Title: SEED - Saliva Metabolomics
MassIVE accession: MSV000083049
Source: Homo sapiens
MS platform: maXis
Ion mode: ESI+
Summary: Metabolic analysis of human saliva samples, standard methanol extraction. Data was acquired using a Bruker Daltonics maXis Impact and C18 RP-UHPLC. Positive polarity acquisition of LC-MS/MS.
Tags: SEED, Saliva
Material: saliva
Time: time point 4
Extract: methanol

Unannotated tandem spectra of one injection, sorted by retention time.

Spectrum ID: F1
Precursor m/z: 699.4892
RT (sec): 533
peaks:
184.0782, 999
339.2973, 62
699.4897, 163
END

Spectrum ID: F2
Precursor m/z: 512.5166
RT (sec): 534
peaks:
228.2404, 142
246.2470, 51
256.2695, 769
257.2699, 126
283.2709, 999
284.2752, 193
512.5148, 872
END

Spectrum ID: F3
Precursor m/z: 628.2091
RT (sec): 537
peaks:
223.0690, 484
225.0497, 292
281.0581, 211
285.0174, 368
299.0691, 348
355.0787, 999
356.0805, 361
357.0745, 196
359.0377, 174
371.1099, 170
END

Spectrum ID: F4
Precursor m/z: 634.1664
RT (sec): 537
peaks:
224.0695, 65
225.0668, 65
285.0164, 55
287.0119, 94
355.0794, 69
356.0785, 98
357.0766, 152
358.0767, 124
359.0778, 72
634.1639, 999
END

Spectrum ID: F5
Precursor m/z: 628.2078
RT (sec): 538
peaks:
223.0697, 494
225.0482, 261
267.0056, 208
281.0614, 268
285.0167, 353
299.0726, 334
355.0798, 999
356.0809, 342
359.0385, 135
371.1118, 156
END

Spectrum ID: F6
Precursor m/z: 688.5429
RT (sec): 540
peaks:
184.0786, 508
325.2824, 999
326.2849, 172
339.2982, 502
340.2982, 118
364.2693, 106
547.5256, 91
551.5142, 141
684.9686, 91
685.4669, 90
END

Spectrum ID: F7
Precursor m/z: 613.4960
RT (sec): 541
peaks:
115.0887, 99
126.0582, 125
138.0588, 609
168.0700, 111
186.0815, 109
204.0924, 109
264.2744, 999
265.2792, 243
282.2869, 106
520.5273, 95
END

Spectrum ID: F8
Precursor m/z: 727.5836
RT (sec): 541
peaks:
184.0776, 493
339.2975, 999
340.2997, 169
363.2982, 236
392.3037, 186
544.5192, 303
591.5845, 141
668.5134, 395
669.5157, 169
727.5870, 216
END

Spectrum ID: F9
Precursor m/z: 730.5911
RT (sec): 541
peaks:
184.0781, 999
339.2979, 261
340.3007, 59
544.5193, 70
573.5022, 51
591.5843, 69
668.5139, 76
727.5898, 46
728.5131, 126
729.0140, 88
END

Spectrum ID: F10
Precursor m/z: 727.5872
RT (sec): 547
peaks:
184.0780, 779
337.2823, 186
339.2980, 999
392.3015, 199
544.5193, 222
587.5555, 165
591.5853, 159
668.5146, 289
669.5185, 139
727.5886, 180
END

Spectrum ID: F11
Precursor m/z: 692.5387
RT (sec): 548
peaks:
95.0888, 64
109.1040, 60
184.0786, 306
239.2423, 116
282.2879, 83
313.2831, 61
326.2860, 82
551.5164, 999
552.5194, 481
553.5267, 59
END

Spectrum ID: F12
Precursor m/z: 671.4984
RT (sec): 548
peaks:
184.0784, 34
264.2763, 114
282.2853, 41
300.2943, 37
650.6600, 65
651.6579, 33
668.4721, 42
669.4760, 159
669.9538, 37
671.5021, 999
END

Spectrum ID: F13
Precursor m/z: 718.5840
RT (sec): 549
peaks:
184.0785, 999
185.0814, 71
282.2856, 180
283.2903, 50
339.2964, 82
574.5043, 70
577.5309, 344
578.5352, 145
579.5411, 48
718.5906, 48
END

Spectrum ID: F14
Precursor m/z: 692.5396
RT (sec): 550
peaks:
184.0781, 230
239.2423, 114
282.2870, 69
313.2785, 68
325.2834, 62
326.2877, 64
549.5013, 68
551.5155, 999
552.5192, 419
553.5261, 79
END

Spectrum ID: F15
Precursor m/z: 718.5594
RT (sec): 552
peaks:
95.0884, 49
184.0786, 831
185.0821, 52
239.2437, 53
265.2592, 58
282.2863, 130
339.2963, 69
577.5325, 999
578.5356, 413
579.5395, 102
END

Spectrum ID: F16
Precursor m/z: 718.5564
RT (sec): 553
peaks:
184.0784, 579
185.0821, 41
239.2445, 62
265.2598, 52
282.2863, 90
339.2986, 60
577.5327, 999
578.5362, 482
579.5390, 88
END

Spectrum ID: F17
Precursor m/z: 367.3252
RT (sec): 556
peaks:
104.1097, 83
125.0030, 110
184.0780, 999
221.1241, 64
365.1979, 51
END

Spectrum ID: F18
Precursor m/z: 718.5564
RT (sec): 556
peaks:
184.0783, 413
239.2434, 49
265.2603, 58
282.2864, 58
577.5328, 999
578.5358, 470
579.5376, 86
END

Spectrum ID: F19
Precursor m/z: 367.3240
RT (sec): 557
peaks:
125.0039, 52
184.0784, 999
185.0805, 126
237.1146, 56
264.2743, 56
365.1996, 71
END

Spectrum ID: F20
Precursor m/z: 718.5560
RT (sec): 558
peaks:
184.0786, 464
262.2602, 271
263.2632, 182
265.2599, 63
282.2867, 59
308.3034, 53
517.4938, 63
577.5329, 999
578.5354, 443
579.5396, 97
END

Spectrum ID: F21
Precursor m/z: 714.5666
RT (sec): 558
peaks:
184.0785, 312
250.2602, 114
262.2602, 999
263.2625, 205
280.2715, 129
516.4893, 198
517.4935, 90
534.5012, 154
577.5327, 852
578.5353, 209
END

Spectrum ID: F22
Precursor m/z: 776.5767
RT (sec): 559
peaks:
146.9859, 42
184.0786, 999
185.0810, 80
307.3063, 48
385.2829, 326
386.2859, 112
392.3012, 94
597.4995, 40
END

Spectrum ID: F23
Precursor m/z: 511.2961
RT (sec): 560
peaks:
123.0445, 48
142.9425, 999
256.2744, 65
283.2724, 52
END

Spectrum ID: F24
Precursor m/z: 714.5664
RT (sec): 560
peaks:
184.0781, 408
195.0083, 58
239.2430, 59
262.2599, 287
263.2636, 58
265.2598, 49
282.2866, 60
516.4900, 79
577.5328, 999
578.5356, 280
END

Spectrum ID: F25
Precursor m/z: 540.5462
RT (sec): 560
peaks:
256.2706, 739
257.2730, 224
282.2840, 158
283.2704, 224
284.2761, 87
284.3004, 296
285.3053, 99
311.3029, 646
312.3057, 128
540.5485, 999
END

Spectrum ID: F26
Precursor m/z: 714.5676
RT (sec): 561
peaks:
184.0786, 288
250.2590, 94
262.2599, 999
263.2627, 196
280.2700, 107
516.4899, 199
517.4935, 88
534.5002, 128
577.5330, 579
578.5347, 145
END

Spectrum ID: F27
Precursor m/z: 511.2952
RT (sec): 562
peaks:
142.9420, 999
256.2693, 84
283.2747, 74
509.2703, 63
509.3273, 482
END

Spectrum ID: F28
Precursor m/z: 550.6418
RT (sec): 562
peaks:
142.9414, 174
223.0703, 22
262.2567, 42
280.2699, 32
282.2871, 19
298.3525, 44
509.3245, 66
510.3332, 48
547.4666, 17
550.6419, 999
END

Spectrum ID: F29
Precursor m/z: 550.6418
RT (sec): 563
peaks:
142.9418, 121
280.2696, 120
281.2715, 19
281.2994, 20
282.2864, 32
297.2990, 23
298.3535, 53
509.3253, 30
510.3241, 23
550.6414, 999
END

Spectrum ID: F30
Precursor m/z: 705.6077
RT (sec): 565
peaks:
184.0785, 999
223.0699, 106
285.0174, 83
299.0702, 115
341.0268, 72
355.0791, 283
356.0800, 129
357.0761, 84
359.0378, 103
371.1093, 74
END

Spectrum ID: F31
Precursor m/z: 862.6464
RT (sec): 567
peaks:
252.2752, 82
264.2760, 999
265.2791, 197
282.2870, 149
502.5109, 135
503.5147, 50
520.5215, 635
521.5250, 244
844.6344, 123
845.6366, 67
END

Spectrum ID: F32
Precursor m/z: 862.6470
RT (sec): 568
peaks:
252.2756, 97
264.2759, 999
265.2794, 197
282.2874, 150
502.5110, 104
503.5150, 47
520.5223, 506
521.5250, 195
844.6333, 94
845.6389, 56
END

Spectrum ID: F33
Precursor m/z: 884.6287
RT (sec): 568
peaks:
184.0799, 34
262.2598, 11
283.0259, 47
305.9883, 61
306.9869, 18
603.5612, 7
627.5555, 8
629.5539, 7
882.5205, 26
884.6288, 999
END

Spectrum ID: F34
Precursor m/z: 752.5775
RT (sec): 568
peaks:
184.0784, 999
185.0836, 100
266.2917, 65
279.2763, 83
364.2719, 143
389.3144, 685
390.3179, 231
572.5510, 87
611.5496, 87
696.5509, 114
END

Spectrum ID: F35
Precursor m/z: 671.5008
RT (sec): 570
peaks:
138.0593, 26
264.2762, 26
319.2345, 56
375.2613, 76
650.6585, 19
668.1222, 19
668.4804, 19
669.4528, 27
669.4965, 49
671.5013, 999
END

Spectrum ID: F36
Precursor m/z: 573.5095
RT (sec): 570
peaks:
181.0922, 15
235.1361, 17
383.2097, 16
570.4902, 16
571.4761, 42
573.5119, 999
END

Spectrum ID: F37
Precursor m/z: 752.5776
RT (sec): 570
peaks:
93.0718, 65
146.9861, 74
184.0785, 960
185.0811, 70
266.2928, 68
364.2716, 199
389.3154, 999
390.3174, 237
611.5535, 76
696.5471, 95
END

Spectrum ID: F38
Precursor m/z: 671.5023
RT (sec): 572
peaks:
138.0609, 47
264.2740, 65
319.2316, 58
320.2375, 33
375.2580, 65
650.6593, 48
651.6624, 44
669.4760, 35
669.5477, 43
671.5031, 999
END

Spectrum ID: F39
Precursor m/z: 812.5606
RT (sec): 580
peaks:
146.9856, 72
184.0785, 999
208.0037, 672
605.5652, 111
627.5444, 78
629.5667, 71
631.5861, 58
750.5346, 52
809.6010, 72
812.5598, 150
END

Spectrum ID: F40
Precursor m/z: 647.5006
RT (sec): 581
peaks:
264.2763, 20
313.2811, 27
333.2119, 24
335.2285, 81
391.2608, 33
644.1075, 40
645.4843, 108
645.5566, 24
645.9473, 25
647.5018, 999
END

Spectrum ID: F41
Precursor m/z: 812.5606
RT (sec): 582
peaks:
120.9692, 68
146.9868, 78
184.0787, 999
208.0042, 787
605.5644, 166
627.5474, 86
631.5794, 74
809.6069, 67
810.6128, 60
812.5621, 143
END

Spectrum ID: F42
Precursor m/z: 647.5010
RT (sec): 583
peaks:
264.2750, 28
335.2288, 104
391.2591, 61
392.2555, 41
479.3820, 95
480.3837, 48
644.1009, 43
644.4358, 33
645.4851, 147
647.5003, 999
END

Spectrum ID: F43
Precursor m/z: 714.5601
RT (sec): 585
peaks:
184.0784, 999
185.0807, 57
195.0081, 123
337.2829, 187
338.2863, 51
577.5333, 138
578.5341, 42
712.1556, 102
712.4902, 131
712.8268, 82
END

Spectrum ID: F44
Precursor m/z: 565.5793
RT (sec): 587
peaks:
281.3022, 195
282.2876, 999
283.2909, 245
299.3138, 264
300.3179, 70
309.3347, 216
310.3190, 936
311.3222, 246
327.3456, 206
565.5815, 87
END

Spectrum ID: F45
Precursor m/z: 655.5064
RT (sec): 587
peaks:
119.0885, 170
282.2864, 63
319.2334, 89
337.2849, 74
375.2576, 99
652.4969, 118
653.4576, 102
653.5117, 525
653.7769, 61
655.5076, 999
END

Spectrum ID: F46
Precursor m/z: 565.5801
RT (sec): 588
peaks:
281.3028, 166
282.2874, 999
283.2895, 225
299.3134, 247
309.3351, 199
310.3193, 917
311.3228, 219
327.3447, 234
328.3474, 63
565.5826, 100
END

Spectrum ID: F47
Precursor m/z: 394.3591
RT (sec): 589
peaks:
134.1011, 114
184.8947, 43
394.3578, 999
END

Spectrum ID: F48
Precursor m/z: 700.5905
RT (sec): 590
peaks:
184.0788, 999
264.2756, 392
265.2784, 106
282.2876, 88
355.0791, 71
563.5513, 59
697.4834, 147
697.8173, 185
698.1530, 126
698.4838, 121
END

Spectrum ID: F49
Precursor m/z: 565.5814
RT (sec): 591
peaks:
281.3030, 176
282.2875, 999
283.2898, 224
299.3144, 192
309.3361, 153
310.3196, 924
311.3224, 238
327.3459, 173
328.3478, 62
565.5803, 65
END

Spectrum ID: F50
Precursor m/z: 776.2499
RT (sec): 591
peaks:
184.0790, 723
223.0705, 336
281.0593, 214
285.0189, 209
299.0708, 346
355.0801, 999
356.0804, 376
359.0387, 369
371.1122, 321
429.0996, 257
END

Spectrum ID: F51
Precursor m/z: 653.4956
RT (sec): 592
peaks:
115.0820, 21
264.2738, 29
282.2869, 19
299.3140, 20
317.2207, 49
373.2474, 29
587.5599, 21
632.6516, 36
635.4279, 25
653.4921, 999
END

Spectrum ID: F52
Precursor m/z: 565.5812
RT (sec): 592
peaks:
281.3031, 175
282.2873, 999
283.2900, 223
299.3141, 220
309.3355, 176
310.3196, 953
311.3227, 244
327.3467, 201
328.3493, 52
565.5806, 79
END

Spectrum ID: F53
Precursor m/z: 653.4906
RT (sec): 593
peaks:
117.0954, 24
264.2762, 23
317.2195, 68
373.2441, 33
565.5799, 20
632.6513, 35
633.6498, 21
651.4559, 22
651.9589, 19
653.4894, 999
END

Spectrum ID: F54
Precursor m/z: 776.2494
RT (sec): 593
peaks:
184.0789, 999
185.0817, 67
223.0710, 60
285.0188, 42
299.0710, 84
355.0801, 193
356.0806, 79
359.0358, 64
371.1120, 64
774.6511, 55
END

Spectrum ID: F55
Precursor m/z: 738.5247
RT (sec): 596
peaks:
121.1047, 45
184.0788, 377
261.2291, 55
263.2430, 47
337.2821, 46
597.5036, 999
598.5067, 489
599.5104, 109
END

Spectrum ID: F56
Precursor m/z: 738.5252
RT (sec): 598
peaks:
184.0793, 242
306.2879, 44
337.2830, 41
597.5034, 999
598.5076, 444
599.5100, 102
END

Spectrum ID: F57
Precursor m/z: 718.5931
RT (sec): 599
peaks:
184.0791, 999
185.0841, 63
195.0089, 82
577.5351, 81
716.8303, 127
718.5957, 54
END

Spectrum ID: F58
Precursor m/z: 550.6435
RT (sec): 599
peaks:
111.1197, 12
207.1075, 14
262.2584, 13
263.2681, 11
282.2917, 13
295.2856, 17
298.3567, 16
547.3607, 13
547.4492, 12
550.6436, 999
END

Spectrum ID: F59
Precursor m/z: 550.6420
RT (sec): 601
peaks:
135.1203, 10
197.0833, 12
250.2595, 17
262.2606, 103
263.2652, 30
280.2732, 27
547.3999, 11
547.5408, 11
550.6445, 999
END

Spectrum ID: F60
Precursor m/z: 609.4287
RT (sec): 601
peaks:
283.2731, 30
447.3056, 51
505.3454, 41
606.4294, 63
606.5632, 35
607.3450, 47
607.4252, 581
607.5488, 66
607.9282, 384
609.4281, 999
END

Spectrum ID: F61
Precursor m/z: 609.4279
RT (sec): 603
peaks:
137.0623, 33
283.2717, 39
371.2509, 32
380.2527, 38
447.3077, 36
607.3672, 35
607.4256, 468
607.5502, 53
607.9274, 172
609.4297, 999
END

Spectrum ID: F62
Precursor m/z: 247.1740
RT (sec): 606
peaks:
80.9534, 45
124.0915, 999
148.0915, 297
165.1181, 138
189.1207, 50
END

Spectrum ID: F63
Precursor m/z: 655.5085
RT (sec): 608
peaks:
145.0643, 38
280.2724, 48
308.2672, 42
309.2714, 26
319.2358, 26
395.2999, 38
652.7825, 72
652.9701, 35
653.4517, 56
655.5082, 999
END

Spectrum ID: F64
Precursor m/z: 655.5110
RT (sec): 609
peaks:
145.0661, 57
251.2454, 39
280.2733, 81
308.2675, 83
319.2374, 147
326.2788, 62
337.2847, 46
375.2617, 40
652.7831, 37
655.5092, 999
END

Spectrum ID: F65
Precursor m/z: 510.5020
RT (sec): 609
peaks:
236.2442, 767
237.2471, 120
238.2530, 74
250.2624, 64
252.2761, 102
254.2573, 144
264.2774, 999
265.2792, 256
282.2880, 140
283.2882, 89
END

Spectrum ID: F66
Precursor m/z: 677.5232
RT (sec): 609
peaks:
264.2771, 71
348.2641, 45
435.2937, 131
507.4168, 98
590.4966, 106
591.4948, 51
674.5437, 47
675.4672, 42
675.5386, 62
677.5261, 999
END

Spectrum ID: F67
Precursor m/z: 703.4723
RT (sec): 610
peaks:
119.0895, 14
125.0041, 13
184.0790, 241
262.2596, 11
339.3026, 20
355.0813, 17
700.4946, 13
701.4800, 22
701.8168, 24
703.4744, 999
END

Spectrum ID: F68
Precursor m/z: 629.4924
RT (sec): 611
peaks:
285.0145, 77
317.2189, 116
318.2244, 55
337.2835, 65
373.2480, 108
627.4211, 142
627.6821, 118
627.7667, 106
627.9333, 72
629.4936, 999
END

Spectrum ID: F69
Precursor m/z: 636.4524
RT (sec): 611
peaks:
167.0743, 48
268.3077, 78
269.3117, 53
277.2266, 59
283.2722, 93
309.2903, 57
337.2869, 68
633.4702, 101
634.4810, 57
636.4513, 999
END

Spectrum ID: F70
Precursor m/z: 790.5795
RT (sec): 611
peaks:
184.0796, 951
185.0826, 140
265.2598, 56
341.3143, 58
605.5680, 999
606.5731, 412
607.5758, 103
787.6266, 114
788.5396, 87
788.6207, 46
END

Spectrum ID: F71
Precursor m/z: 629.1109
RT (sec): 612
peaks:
117.0962, 32
285.0219, 36
313.2831, 52
317.2190, 132
373.2496, 99
374.2550, 37
389.2644, 54
627.4342, 100
627.5535, 51
629.1112, 999
END

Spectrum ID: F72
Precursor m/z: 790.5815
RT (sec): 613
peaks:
184.0798, 999
185.0830, 99
265.2629, 44
352.2929, 43
603.5537, 45
605.5674, 854
606.5703, 424
607.5775, 102
788.5467, 65
END

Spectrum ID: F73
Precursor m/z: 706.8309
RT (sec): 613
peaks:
184.0797, 999
262.2651, 63
507.4161, 73
573.5081, 56
595.4850, 82
667.2560, 55
703.4896, 117
703.9907, 70
704.4791, 49
706.8315, 592
END

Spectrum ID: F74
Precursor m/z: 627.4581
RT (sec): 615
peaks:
117.0947, 377
267.1355, 370
317.2212, 789
355.0742, 468
389.2664, 442
505.3558, 537
507.4179, 495
508.4211, 501
554.3885, 370
624.0580, 999
END

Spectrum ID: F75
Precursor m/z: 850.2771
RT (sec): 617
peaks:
223.0715, 253
285.0196, 148
299.0719, 279
341.0275, 158
355.0816, 999
356.0824, 322
357.0792, 214
359.0407, 307
371.1135, 322
429.1014, 220
END

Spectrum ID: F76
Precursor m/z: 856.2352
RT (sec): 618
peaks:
223.0711, 263
285.0188, 145
300.0760, 145
355.0808, 309
356.0807, 389
357.0801, 404
358.0833, 209
372.1135, 176
678.6913, 216
856.2326, 999
END

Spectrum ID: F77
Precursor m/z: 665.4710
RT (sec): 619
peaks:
264.2797, 73
309.2863, 60
311.3101, 65
662.4704, 66
662.8018, 284
663.1355, 371
663.4692, 196
663.8057, 64
663.9572, 94
665.4738, 999
END

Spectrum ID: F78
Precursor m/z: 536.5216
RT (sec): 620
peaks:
80.9511, 63
123.0463, 68
137.0627, 73
252.2771, 309
253.2807, 83
264.2774, 999
265.2810, 257
282.2893, 512
283.2886, 96
299.3141, 74
END

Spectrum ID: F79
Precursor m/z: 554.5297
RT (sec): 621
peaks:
252.2779, 329
253.2798, 43
264.2778, 999
265.2813, 213
282.2875, 148
518.5156, 42
551.6492, 322
552.6519, 100
END

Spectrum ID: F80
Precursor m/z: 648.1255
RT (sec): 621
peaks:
175.1362, 39
211.1013, 51
284.3091, 47
577.5148, 42
621.4733, 44
634.6643, 55
644.4568, 66
644.9634, 111
645.4667, 47
648.1253, 999
END

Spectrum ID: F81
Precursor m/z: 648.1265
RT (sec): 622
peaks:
175.1360, 42
266.2862, 33
389.2633, 49
409.7831, 26
447.3079, 34
505.3561, 29
563.4060, 35
634.6772, 52
644.9736, 51
648.1257, 999
END

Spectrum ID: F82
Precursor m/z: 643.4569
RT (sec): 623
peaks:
115.0800, 73
186.1317, 90
209.0849, 81
331.2224, 75
389.2642, 82
447.3150, 81
467.3243, 95
641.4603, 85
641.9409, 171
643.4601, 999
END

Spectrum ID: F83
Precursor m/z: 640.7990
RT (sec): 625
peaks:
268.3094, 252
269.3123, 141
311.3040, 128
438.2975, 202
637.4567, 245
637.9551, 192
638.1130, 453
638.4451, 999
638.7763, 422
639.1151, 169
END

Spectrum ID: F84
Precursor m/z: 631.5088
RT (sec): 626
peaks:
175.1395, 30
223.0668, 30
268.3083, 89
355.0787, 41
356.0850, 50
585.5467, 101
586.5530, 66
629.3916, 475
629.5637, 79
631.5086, 999
END

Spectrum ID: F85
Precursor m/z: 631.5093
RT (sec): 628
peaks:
95.0887, 20
108.0892, 25
313.2811, 39
319.2333, 178
320.2395, 54
355.0859, 20
375.2641, 52
376.2624, 32
629.5601, 82
631.5080, 999
END

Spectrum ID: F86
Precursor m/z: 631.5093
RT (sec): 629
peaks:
123.0448, 47
313.2820, 71
319.2334, 179
355.0824, 61
375.2597, 80
376.2667, 40
585.5566, 38
611.5519, 36
629.5636, 150
631.5085, 999
END

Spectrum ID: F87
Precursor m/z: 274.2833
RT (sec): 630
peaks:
70.0690, 45
82.9479, 44
88.0799, 88
102.0947, 112
106.0916, 90
160.0436, 44
230.1452, 43
256.2704, 203
274.2824, 999
END

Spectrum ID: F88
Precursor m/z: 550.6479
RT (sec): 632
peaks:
211.1007, 17
251.1420, 18
298.3575, 32
300.2999, 15
411.3866, 13
550.6443, 999
END

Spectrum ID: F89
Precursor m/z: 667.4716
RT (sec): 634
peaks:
313.2050, 22
389.2694, 25
438.3027, 22
447.3002, 31
573.5068, 37
664.9763, 29
665.4711, 79
665.5645, 48
665.9714, 61
667.4724, 999
END

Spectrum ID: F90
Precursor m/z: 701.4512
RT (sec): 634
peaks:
645.3875, 999
646.3908, 453
647.3929, 116
END

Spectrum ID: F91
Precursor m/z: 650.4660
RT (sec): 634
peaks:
297.2864, 52
535.4563, 77
646.9567, 57
647.4542, 175
647.5016, 170
647.7889, 75
648.1255, 161
648.4597, 235
648.7941, 103
650.4647, 999
END

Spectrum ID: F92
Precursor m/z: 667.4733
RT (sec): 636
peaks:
117.0936, 31
175.1375, 25
311.3060, 28
389.2619, 20
447.3044, 25
505.3514, 31
664.4891, 35
665.4841, 30
665.5800, 23
667.4724, 999
END

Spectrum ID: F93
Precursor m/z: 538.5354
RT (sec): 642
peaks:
252.2760, 112
264.2769, 999
265.2799, 203
282.2871, 197
END

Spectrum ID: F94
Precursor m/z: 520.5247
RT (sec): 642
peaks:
252.2750, 171
264.2773, 999
265.2789, 263
282.2861, 167
517.3896, 54
END

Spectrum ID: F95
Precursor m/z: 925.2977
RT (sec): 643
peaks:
281.0611, 175
299.0711, 310
341.0278, 139
355.0791, 999
356.0799, 275
357.0761, 175
359.0383, 190
371.1125, 477
372.1109, 178
429.1020, 307
END

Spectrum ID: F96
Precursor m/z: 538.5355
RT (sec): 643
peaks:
252.2769, 136
264.2770, 999
265.2809, 245
282.2879, 154
END

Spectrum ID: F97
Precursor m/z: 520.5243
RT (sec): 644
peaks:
252.2776, 83
253.2785, 47
264.2762, 999
265.2796, 256
282.2887, 120
283.2890, 44
517.3809, 60
END

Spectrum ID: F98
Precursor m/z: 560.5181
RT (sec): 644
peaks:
184.8941, 29
264.2744, 77
282.2890, 32
557.4074, 40
560.5184, 999
END

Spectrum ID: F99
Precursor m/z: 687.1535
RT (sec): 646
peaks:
80.9486, 25
115.0783, 33
157.1288, 29
271.1317, 23
389.2602, 38
447.3052, 31
679.4855, 34
685.4550, 380
685.5948, 37
687.1526, 999
END

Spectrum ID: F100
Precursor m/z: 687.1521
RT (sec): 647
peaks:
117.0933, 21
157.1057, 23
371.2465, 24
447.3022, 30
467.3266, 25
505.3475, 23
679.4867, 24
685.4584, 162
685.5905, 24
687.1537, 999
END

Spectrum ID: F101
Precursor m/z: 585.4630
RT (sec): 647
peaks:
80.9497, 28
529.4012, 51
530.4038, 64
583.2746, 33
583.3347, 40
583.4954, 33
585.4631, 999
END

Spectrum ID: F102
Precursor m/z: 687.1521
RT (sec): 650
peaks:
117.0954, 27
186.1288, 17
380.2527, 14
389.2594, 15
409.2774, 16
447.3072, 40
496.3437, 18
582.4054, 14
685.4542, 157
687.1521, 999
END

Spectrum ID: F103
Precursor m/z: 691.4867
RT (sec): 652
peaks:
307.2726, 73
309.2858, 78
687.4901, 64
687.8253, 209
688.0060, 113
688.1558, 152
688.4886, 101
689.0055, 41
689.5889, 88
691.4882, 999
END

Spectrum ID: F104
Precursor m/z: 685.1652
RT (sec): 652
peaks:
157.1093, 682
309.2893, 999
380.2583, 509
389.2649, 866
447.3075, 439
505.3531, 420
563.3872, 420
679.4763, 627
682.1479, 564
682.4797, 951
END

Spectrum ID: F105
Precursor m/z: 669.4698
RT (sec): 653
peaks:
283.2707, 45
307.2695, 44
309.2896, 59
310.2932, 22
311.3017, 76
312.3020, 20
577.5360, 22
666.4650, 24
667.5637, 26
669.4715, 999
END

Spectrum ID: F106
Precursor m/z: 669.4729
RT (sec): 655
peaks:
81.0712, 30
83.0881, 45
283.2744, 120
307.2704, 48
309.2886, 56
311.3023, 174
613.5834, 42
667.0225, 30
667.4120, 38
669.4703, 999
END

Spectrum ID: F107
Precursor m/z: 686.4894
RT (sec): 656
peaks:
197.0840, 51
237.1142, 35
309.2856, 67
313.2098, 39
447.3038, 48
467.3303, 35
589.4997, 43
683.4587, 42
684.7954, 107
686.4935, 999
END

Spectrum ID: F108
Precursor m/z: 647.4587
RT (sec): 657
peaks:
149.1366, 37
197.0834, 57
264.2762, 65
309.2865, 56
331.2071, 35
461.3742, 47
577.4594, 121
578.4626, 57
644.6116, 40
647.4579, 999
END

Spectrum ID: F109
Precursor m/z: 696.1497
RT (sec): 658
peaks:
123.0475, 61
175.1416, 58
389.2651, 66
447.2953, 68
577.4568, 121
661.8090, 61
681.4857, 75
693.4921, 104
694.5035, 115
696.1488, 999
END

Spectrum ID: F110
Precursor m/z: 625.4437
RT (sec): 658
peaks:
355.0805, 60
540.0184, 95
622.0429, 999
623.0452, 227
623.1071, 47
625.4453, 214
END

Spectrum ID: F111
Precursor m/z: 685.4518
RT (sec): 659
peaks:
683.5336, 5
685.4519, 999
END

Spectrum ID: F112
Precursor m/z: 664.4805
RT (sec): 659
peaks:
309.2861, 68
439.2167, 208
495.2788, 999
496.2784, 210
551.3412, 563
552.3497, 146
553.3494, 54
607.4072, 292
608.4090, 146
664.4796, 701
END

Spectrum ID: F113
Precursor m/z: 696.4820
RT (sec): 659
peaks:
309.2858, 86
371.2474, 76
389.2622, 75
409.2736, 91
468.3203, 67
554.3795, 96
693.4758, 99
693.6076, 71
694.1285, 76
696.4836, 999
END

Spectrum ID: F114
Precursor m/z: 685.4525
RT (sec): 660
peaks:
685.4519, 999
END

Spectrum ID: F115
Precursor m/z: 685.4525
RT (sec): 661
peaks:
685.4523, 999
END

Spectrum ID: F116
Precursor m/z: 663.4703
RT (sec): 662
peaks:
383.1516, 108
439.2161, 347
440.2180, 103
495.2784, 999
496.2824, 337
551.3422, 622
552.3449, 253
607.4053, 320
608.4103, 135
663.4679, 104
END

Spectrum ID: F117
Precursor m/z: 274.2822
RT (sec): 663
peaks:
80.9495, 51
88.0791, 77
106.0880, 100
230.1463, 159
254.2572, 68
256.2717, 188
274.2810, 999
END

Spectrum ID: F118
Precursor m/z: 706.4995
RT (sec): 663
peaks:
117.0956, 23
389.2579, 21
438.3012, 24
495.2784, 24
525.3606, 33
551.3380, 34
552.3545, 22
607.4068, 21
663.4673, 28
706.4994, 999
END
